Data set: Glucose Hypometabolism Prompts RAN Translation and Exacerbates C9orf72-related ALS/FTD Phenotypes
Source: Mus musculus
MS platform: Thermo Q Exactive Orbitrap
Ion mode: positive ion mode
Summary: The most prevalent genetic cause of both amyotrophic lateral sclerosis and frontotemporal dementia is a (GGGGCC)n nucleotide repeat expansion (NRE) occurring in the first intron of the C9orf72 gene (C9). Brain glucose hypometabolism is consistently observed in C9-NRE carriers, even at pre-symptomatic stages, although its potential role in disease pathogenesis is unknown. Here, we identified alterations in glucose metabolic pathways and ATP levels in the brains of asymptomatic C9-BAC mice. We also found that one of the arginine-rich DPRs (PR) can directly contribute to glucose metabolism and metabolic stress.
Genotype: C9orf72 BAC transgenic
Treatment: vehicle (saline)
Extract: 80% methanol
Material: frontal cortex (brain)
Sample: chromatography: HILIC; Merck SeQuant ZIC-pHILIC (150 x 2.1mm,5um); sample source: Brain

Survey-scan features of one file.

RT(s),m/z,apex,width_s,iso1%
407,234.169,2.9e4,42,-
407,334.053,2.9e4,8,-
407,183.024,1.6e4,14,-
408,132.107,8.3e4,9,-
408,106.086,7.7e4,13,-
408,204.153,7.1e4,10,-
408,132.106,7.0e4,13,-
408,186.112,4.3e4,13,-
408,277.100,2.6e4,9,-
408,400.886,2.3e4,14,-
408,239.148,2.2e4,37,-
409,127.072,2.8e4,5,-
409,255.118,2.6e4,9,-
409,208.127,2.5e4,8,-
411,102.091,2.7e5,23,-
411,160.096,1.1e5,13,-
411,208.153,6.1e4,11,-
411,112.075,6.0e4,31,-
411,153.065,4.3e4,14,-
411,758.217,2.9e4,18,-
412,154.086,8.0e4,19,-
412,174.148,6.2e4,28,-
412,143.126,2.5e4,104,-
413,118.094,7.3e4,13,-
413,206.991,6.2e4,201,-
413,321.201,6.0e4,8,-
413,224.127,5.0e4,10,-
413,212.148,5.0e4,26,-
414,235.164,2.5e5,10,6
414,140.068,2.2e5,11,-
414,329.024,6.2e4,19,-
414,156.042,2.6e4,11,-
416,313.051,2.7e5,23,-
416,137.039,1.6e5,9,-
416,88.112,7.3e4,28,-
416,449.057,7.3e4,19,-
416,179.063,6.1e4,163,-
416,191.048,4.5e4,10,-
416,89.071,3.7e4,11,-
416,112.039,3.1e4,11,-
416,408.147,1.7e4,10,-
417,137.040,2.0e5,15,-
417,128.070,8.5e4,203,-
417,342.176,4.8e4,13,-
417,395.042,4.7e4,19,-
417,196.096,4.1e4,11,-
417,200.054,3.4e4,12,-
417,582.134,3.3e4,6,-
417,137.057,3.3e4,6,-
417,152.056,3.3e4,10,-
417,433.080,3.1e4,16,-
417,657.115,1.8e4,12,-
417,182.048,1.8e4,5,-
417,147.055,1.6e4,23,-
418,292.066,1.2e5,9,-
418,373.060,1.0e5,12,-
418,502.156,9.3e4,13,-
418,255.144,6.6e4,14,-
418,480.174,4.5e4,14,-
418,217.117,4.3e4,11,-
418,610.182,4.1e4,50,-
418,140.070,2.5e4,80,-
418,72.766,1.6e4,14,-
419,575.123,2.4e5,11,25
419,270.084,2.1e5,11,-
419,408.081,1.2e5,18,-
419,288.191,8.9e4,13,-
419,202.107,8.3e4,14,-
419,635.134,6.6e4,11,-
419,160.061,5.0e4,10,-
419,154.072,4.9e4,14,-
419,663.122,4.3e4,7,-
419,119.035,3.6e4,13,-
419,209.091,2.8e4,10,-
419,234.132,1.7e4,6,-
421,108.080,1.4e5,52,-
421,581.131,1.1e5,14,-
421,177.136,8.3e4,13,-
421,218.138,7.5e4,11,-
421,382.145,6.1e4,14,-
421,209.128,4.1e4,7,-
421,849.209,4.1e4,11,-
421,386.165,3.8e4,12,-
421,307.121,3.4e4,23,-
421,140.081,3.3e4,81,-
421,196.125,3.1e4,13,-
421,217.153,2.6e4,16,-
422,372.150,1.7e5,13,18
422,510.179,1.1e5,9,-
422,137.038,8.8e4,13,-
422,125.107,5.6e4,87,-
422,269.067,4.5e4,9,-
422,311.126,3.2e4,10,-
422,201.159,3.1e4,15,-
422,397.033,3.0e4,22,-
422,291.047,2.9e4,9,-
422,127.061,2.4e4,75,-
422,100.087,2.3e4,18,-
422,137.058,2.3e4,9,-
422,310.044,2.2e4,11,-
423,245.149,2.3e5,11,14
423,175.071,1.5e5,13,-
423,269.075,9.2e4,11,-
423,400.181,8.9e4,10,-
423,258.073,6.9e4,8,-
423,164.143,6.6e4,196,-
423,274.143,5.2e4,22,-
423,250.050,4.8e4,13,-
423,439.192,4.4e4,13,-
423,392.104,3.7e4,10,-
423,314.054,3.7e4,19,-
423,145.097,3.6e4,85,-
423,400.243,3.5e4,23,-
423,324.090,3.4e4,9,-
423,427.076,3.0e4,10,-
423,603.112,2.9e4,9,-
423,367.055,2.8e4,14,-
423,115.050,2.4e4,9,-
423,175.118,2.4e4,27,-
423,354.284,2.3e4,83,-
424,354.077,6.2e4,19,-
424,278.170,4.5e4,10,-
424,247.096,4.3e4,80,-
424,137.065,3.9e4,94,-
424,224.185,3.2e4,55,-
424,372.064,2.5e4,14,-
424,357.187,2.3e4,13,-
424,132.095,2.3e4,6,-
424,232.169,2.2e4,69,-
424,283.128,1.9e4,10,-
426,166.107,6.8e4,14,-
426,184.096,4.3e4,13,-
426,227.138,4.3e4,27,-
426,162.148,4.2e4,22,-
426,264.081,3.6e4,10,-
426,134.106,2.7e4,14,-
426,265.154,2.3e4,8,-
426,163.123,2.0e4,6,-
426,214.098,1.9e4,11,-
426,174.131,1.7e4,14,-
427,423.133,1.2e5,10,-
427,132.107,4.9e4,10,-
427,179.137,2.4e4,27,-
427,174.123,2.2e4,10,-
427,129.146,2.0e4,75,-
427,132.109,1.8e4,8,-
427,239.148,1.7e4,60,-
428,133.072,2.9e5,10,-
428,430.155,5.9e4,9,-
428,84.081,5.3e4,95,-
428,203.102,3.4e4,14,-
428,132.106,3.2e4,10,-
428,226.143,3.0e4,43,-
428,163.125,2.6e4,13,-
428,156.050,2.6e4,12,-
428,90.066,2.6e4,6,-
428,83.058,2.3e4,78,-
428,685.200,1.5e4,34,-
430,171.027,7.9e4,10,-
430,131.117,2.9e4,83,-
430,176.065,2.5e4,8,-
430,278.116,1.7e4,8,-
430,198.127,1.5e4,28,-
431,176.128,1.8e5,13,10
431,164.091,4.4e4,14,-
431,214.144,2.3e4,102,-
431,256.175,1.5e4,18,-
432,186.148,1.9e4,66,-
432,156.065,1.5e4,33,-
434,145.049,8.8e4,12,-
434,84.044,4.6e4,33,-
434,207.080,2.6e4,22,-
434,178.035,2.1e4,70,-
434,163.073,2.0e4,11,-
434,147.091,1.6e4,16,-
434,223.051,1.6e4,61,-
434,182.025,1.6e4,30,-
434,260.043,1.5e4,13,-
435,116.070,2.6e5,18,6
435,127.086,1.5e5,22,-
435,122.547,3.1e4,42,-
435,686.198,1.4e4,13,-
436,196.107,1.3e5,12,-
436,206.039,1.0e5,12,-
436,730.164,3.8e4,13,-
436,83.062,3.6e4,17,-
436,282.075,2.0e4,8,-
436,85.039,1.7e4,8,-
438,187.057,1.6e4,8,-
439,185.064,4.3e4,13,-
439,205.118,1.8e4,11,-
439,189.019,1.5e4,27,-
440,98.060,2.0e4,73,-
440,183.112,1.7e4,16,-
440,218.211,1.5e4,23,-
440,759.218,1.4e4,17,-
442,171.076,2.9e5,13,7
442,217.096,4.6e4,17,-
442,162.008,4.5e4,41,-
442,115.063,1.7e4,68,-
